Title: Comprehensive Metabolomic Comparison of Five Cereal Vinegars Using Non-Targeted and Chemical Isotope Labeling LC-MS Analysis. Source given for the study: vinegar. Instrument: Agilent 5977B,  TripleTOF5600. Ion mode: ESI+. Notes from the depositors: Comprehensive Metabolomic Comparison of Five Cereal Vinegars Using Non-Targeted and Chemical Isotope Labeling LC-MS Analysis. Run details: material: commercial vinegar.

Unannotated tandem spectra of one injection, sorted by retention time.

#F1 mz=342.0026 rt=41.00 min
313.007 | 45
311.990 | 51
298.981 | 63
294.994 | 87
293.985 | 44
282.843 | 46
279.228 | 48
229.040 | 58
215.971 | 80
190.850 | 50
180.955 | 100
166.942 | 45
165.073 | 58
156.891 | 45
152.960 | 40
152.062 | 45
127.008 | 47
72.939 | 43

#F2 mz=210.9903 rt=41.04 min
164.990 | 16
151.897 | 100
138.126 | 57
134.896 | 54
128.947 | 9
100.990 | 16
100.931 | 8
98.060 | 16
92.901 | 20
86.103 | 26
84.965 | 24
80.056 | 11
70.072 | 10
70.065 | 22
62.984 | 23
56.966 | 18
56.951 | 9
55.937 | 21

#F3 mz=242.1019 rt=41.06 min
200.862 | 9
196.957 | 12
185.987 | 12
172.858 | 17
157.037 | 8
149.909 | 10
141.958 | 100
140.107 | 15
132.904 | 20
127.007 | 10
111.039 | 9
97.969 | 58
96.958 | 9
84.959 | 11
72.940 | 42
57.935 | 17
56.944 | 43
55.936 | 22

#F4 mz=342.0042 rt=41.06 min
342.001 | 67
301.128 | 100
296.313 | 31
293.972 | 73
282.839 | 31
264.819 | 39
224.915 | 36
198.962 | 60
197.955 | 51
196.950 | 51
180.969 | 49
180.956 | 33
167.950 | 24
166.074 | 55
154.980 | 23
126.947 | 34
91.053 | 29
72.939 | 31

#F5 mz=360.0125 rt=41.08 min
281.979 | 38
269.989 | 8
267.951 | 33
257.993 | 8
256.077 | 24
230.901 | 8
217.859 | 22
215.981 | 30
214.925 | 15
199.984 | 29
198.968 | 28
172.859 | 20
170.871 | 7
168.961 | 20
162.983 | 26
144.960 | 12
143.857 | 9
126.949 | 100

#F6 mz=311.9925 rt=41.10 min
265.848 | 56
252.911 | 64
222.079 | 51
210.904 | 83
208.906 | 62
208.027 | 74
206.907 | 82
198.967 | 65
192.870 | 48
192.004 | 63
167.919 | 100
166.020 | 88
152.968 | 74
141.958 | 65
116.927 | 56
112.970 | 61
84.960 | 69
55.939 | 56

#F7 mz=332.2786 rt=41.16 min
285.944 | 31
281.045 | 70
272.877 | 54
249.827 | 77
248.980 | 37
241.989 | 65
240.045 | 29
239.942 | 29
233.966 | 28
232.835 | 42
230.887 | 46
207.036 | 100
200.856 | 39
186.906 | 48
156.891 | 84
142.076 | 39
98.984 | 58
84.963 | 36

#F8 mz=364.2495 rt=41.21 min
323.231 | 38
317.990 | 17
293.108 | 20
279.095 | 51
257.908 | 15
244.867 | 22
230.877 | 14
224.906 | 28
218.855 | 44
217.059 | 14
204.931 | 14
201.886 | 40
172.865 | 17
156.889 | 21
124.994 | 20
86.097 | 100
84.960 | 25
55.938 | 15

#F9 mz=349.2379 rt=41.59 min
303.094 | 52
289.806 | 25
266.825 | 20
243.973 | 19
241.021 | 33
222.851 | 27
220.868 | 18
217.860 | 18
204.881 | 34
204.829 | 32
201.862 | 40
197.965 | 25
187.007 | 16
180.955 | 16
164.987 | 19
126.945 | 24
98.977 | 18
91.053 | 100

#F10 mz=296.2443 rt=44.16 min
281.056 | 33
281.045 | 20
265.014 | 26
255.124 | 38
236.132 | 25
217.860 | 41
180.866 | 32
177.064 | 21
172.865 | 26
171.001 | 31
164.834 | 26
163.977 | 26
149.026 | 100
121.028 | 22
110.974 | 29
84.961 | 28
72.938 | 41
59.053 | 37

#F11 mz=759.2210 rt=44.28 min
759.232 | 100
504.128 | 16
504.102 | 18
430.090 | 15
429.082 | 13
416.028 | 29
415.041 | 10
342.017 | 30
341.010 | 14
327.972 | 7
326.980 | 7
324.993 | 11
282.058 | 28
281.053 | 49
266.998 | 7
222.090 | 15
221.079 | 25
147.063 | 12
